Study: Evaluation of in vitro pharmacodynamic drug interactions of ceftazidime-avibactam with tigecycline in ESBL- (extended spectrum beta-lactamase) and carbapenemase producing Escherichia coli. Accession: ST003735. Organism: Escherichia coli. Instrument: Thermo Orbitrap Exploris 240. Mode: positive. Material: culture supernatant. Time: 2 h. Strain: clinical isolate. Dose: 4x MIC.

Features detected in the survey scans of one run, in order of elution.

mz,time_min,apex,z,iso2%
634.875,8.26,7.3e6,1,4
352.897,8.26,6.7e6,1,31
556.859,8.26,6.6e6,1,30
624.846,8.26,5.1e6,1,29
702.862,8.26,4.9e6,1,5
692.833,8.26,3.9e6,1,30
770.849,8.26,3.1e6,1,-
760.821,8.26,2.8e6,1,33
828.808,8.26,1.8e6,1,30
838.836,8.26,1.7e6,1,5
263.098,8.26,1.5e6,1,-
162.050,8.26,1.4e6,-,-
296.009,8.26,1.4e6,-,-
284.910,8.26,1.0e6,-,-
312.040,8.26,6.7e5,-,-
298.025,8.26,6.0e5,-,-
294.939,8.27,3.4e6,1,-
176.066,8.27,2.0e6,-,-
64.016,8.27,1.5e6,-,-
896.795,8.27,7.4e5,1,19
160.034,8.29,3.8e6,1,-
134.019,8.29,7.8e5,-,-
395.077,8.30,1.3e6,1,-
226.945,8.30,6.1e5,-,-
305.108,8.32,2.3e6,1,-
327.090,8.32,1.9e6,1,-
548.827,8.32,1.7e6,-,-
616.814,8.32,1.7e6,-,-
463.065,8.32,1.0e6,1,-
373.095,8.32,6.9e5,1,-
531.052,8.32,6.7e5,-,-
740.763,8.32,6.5e5,-,-
82.945,8.34,7.4e6,-,-
410.856,8.34,4.9e6,-,-
478.843,8.34,3.0e6,-,-
412.853,8.34,2.8e6,1,16
480.840,8.34,1.9e6,-,-
536.802,8.34,1.6e6,-,-
538.798,8.34,1.6e6,-,-
604.789,8.34,1.2e6,-,-
606.786,8.34,1.1e6,-,-
674.773,8.34,9.3e5,-,-
672.776,8.34,8.7e5,-,-
385.049,8.34,6.7e5,-,-
400.827,8.35,2.6e6,1,97
342.868,8.35,2.2e6,-,-
470.811,8.35,1.6e6,-,-
468.814,8.35,1.5e6,-,-
344.865,8.35,1.4e6,-,-
596.757,8.35,9.8e5,-,-
664.744,8.35,8.7e5,-,-
423.269,8.35,8.1e5,1,-
594.760,8.35,7.7e5,-,-
274.881,8.35,6.9e5,-,-
654.715,8.35,6.7e5,-,-
457.253,8.35,6.1e5,-,-
662.747,8.35,6.0e5,-,-
206.894,8.37,3.2e6,-,-
208.891,8.37,2.1e6,-,-
392.795,8.37,2.0e6,-,-
390.798,8.37,1.6e6,-,-
460.783,8.37,1.6e6,-,-
528.770,8.37,1.4e6,-,-
450.754,8.37,1.2e6,-,-
334.837,8.37,1.1e6,-,-
458.786,8.37,1.0e6,-,-
445.250,8.37,1.0e6,1,-
394.792,8.37,9.8e5,-,-
526.773,8.37,9.4e5,-,-
332.840,8.37,9.1e5,-,-
518.741,8.37,9.1e5,-,-
404.821,8.37,8.2e5,-,-
586.728,8.37,8.1e5,-,-
479.235,8.37,7.3e5,1,-
380.769,8.37,7.3e5,-,-
384.764,8.37,7.0e5,-,-
520.738,8.37,7.0e5,-,-
462.779,8.37,6.7e5,-,-
516.744,8.37,6.4e5,-,-
448.757,8.37,6.3e5,-,-
326.805,8.37,6.1e5,-,-
70.065,8.38,4.0e6,-,-
314.779,8.38,1.4e6,-,-
324.808,8.38,1.4e6,-,-
196.865,8.38,1.0e6,-,-
322.811,8.38,1.0e6,-,-
382.766,8.38,9.8e5,-,-
440.725,8.38,9.1e5,-,-
442.722,8.38,8.4e5,-,-
316.776,8.38,8.4e5,-,-
312.782,8.38,8.2e5,-,-
254.823,8.38,7.6e5,-,-
508.712,8.38,7.2e5,-,-
252.132,8.38,6.7e5,-,-
452.751,8.38,6.5e5,-,-
490.652,8.38,6.4e5,-,-
256.820,8.40,1.1e6,-,-
198.862,8.40,1.1e6,-,-
434.690,8.40,6.4e5,-,-
488.655,8.40,6.0e5,-,-
430.696,8.41,1.3e6,-,-
432.693,8.41,1.2e6,-,-
230.150,8.43,3.2e6,1,-
104.070,8.44,1.5e6,-,-
242.150,8.44,8.0e5,-,-
86.096,8.47,6.7e6,-,-
263.098,8.47,2.8e6,1,-
435.271,8.47,8.2e5,1,-
321.056,8.47,6.5e5,-,-
70.065,8.49,5.4e6,-,-
164.920,8.49,1.7e6,-,-
313.124,8.49,1.3e6,1,-
331.085,8.49,8.0e5,1,-
291.092,8.49,8.0e5,1,-
352.153,8.49,6.6e5,1,19
261.046,8.50,7.9e5,-,-
379.195,8.52,2.2e6,1,-
320.119,8.52,9.0e5,1,-
401.177,8.52,8.3e5,1,-
142.938,8.52,8.0e5,-,-
150.058,8.54,4.5e6,-,-
219.071,8.54,9.6e5,-,-
276.155,8.55,3.6e6,1,-
305.108,8.57,1.4e6,1,-
403.175,8.57,1.1e6,1,-
173.128,8.57,9.1e5,1,-
400.207,8.57,8.5e5,1,-
351.166,8.57,8.4e5,1,-
489.255,8.57,7.6e5,1,-
228.170,8.57,6.4e5,-,-
86.096,8.58,7.2e6,-,-
298.137,8.58,3.1e6,1,-
194.102,8.58,8.3e5,-,-
287.103,8.58,7.7e5,-,-
373.148,8.58,6.1e5,-,-
221.003,8.60,1.2e6,-,-
289.090,8.60,1.1e6,1,-
386.192,8.60,6.5e5,-,-
241.116,8.61,8.8e5,-,-
150.058,8.63,5.0e6,1,-
90.055,8.63,1.9e6,-,-
268.127,8.63,1.1e6,-,-
283.126,8.64,4.5e6,1,-
317.111,8.64,1.5e6,1,-
458.333,8.64,9.9e5,1,-
213.123,8.64,7.5e5,-,-
317.182,8.64,7.0e5,1,-
197.128,8.64,6.7e5,-,-
457.240,8.64,6.3e5,-,-
188.105,8.66,6.0e5,-,-
120.081,8.67,1.7e6,-,-
132.065,8.71,6.8e6,-,-
117.074,8.71,2.5e6,-,-
459.256,8.71,1.3e6,1,-
72.081,8.72,7.0e6,-,-
401.287,8.72,4.8e6,1,-
269.168,8.72,1.1e6,-,-
460.312,8.72,1.0e6,1,-
445.229,8.72,9.4e5,1,-
291.142,8.74,6.8e6,1,-
275.207,8.74,1.9e6,-,-
237.090,8.75,6.6e6,1,4
223.155,8.75,6.5e5,-,-
72.081,8.77,7.4e6,1,-
270.158,8.77,2.8e6,1,-
391.237,8.77,7.4e5,1,-
447.244,8.77,7.1e5,1,-
259.072,8.77,6.8e5,-,-
110.070,8.77,6.5e5,-,-
276.137,8.78,1.4e6,1,-
354.163,8.78,1.4e6,-,-
176.111,8.78,8.5e5,-,-
409.171,8.78,6.1e5,-,-
332.181,8.80,2.5e6,1,-
364.161,8.80,2.0e6,1,-
201.123,8.80,1.6e6,1,-
268.127,8.81,1.2e6,1,-
346.197,8.81,1.0e6,1,-
203.139,8.81,9.0e5,-,-
232.173,8.81,7.1e5,-,-
260.160,8.83,4.1e6,1,-
366.163,8.83,3.2e6,1,-
86.060,8.83,1.2e6,-,-
431.250,8.83,1.2e6,1,-
246.144,8.83,1.0e6,-,-
424.207,8.83,9.1e5,-,-
282.142,8.83,8.5e5,-,-
145.097,8.83,7.6e5,-,-
241.116,8.83,7.5e5,-,-
269.111,8.84,2.1e6,1,-
415.162,8.84,1.8e6,1,-
216.134,8.84,8.9e5,-,-
226.155,8.84,7.7e5,-,-
394.183,8.84,6.7e5,-,-
197.089,8.86,1.8e6,-,-
285.167,8.86,1.2e6,-,-
414.198,8.88,4.7e6,1,-
558.287,8.88,6.9e5,-,-
192.086,8.88,6.5e5,-,-
393.180,8.89,3.5e6,-,-
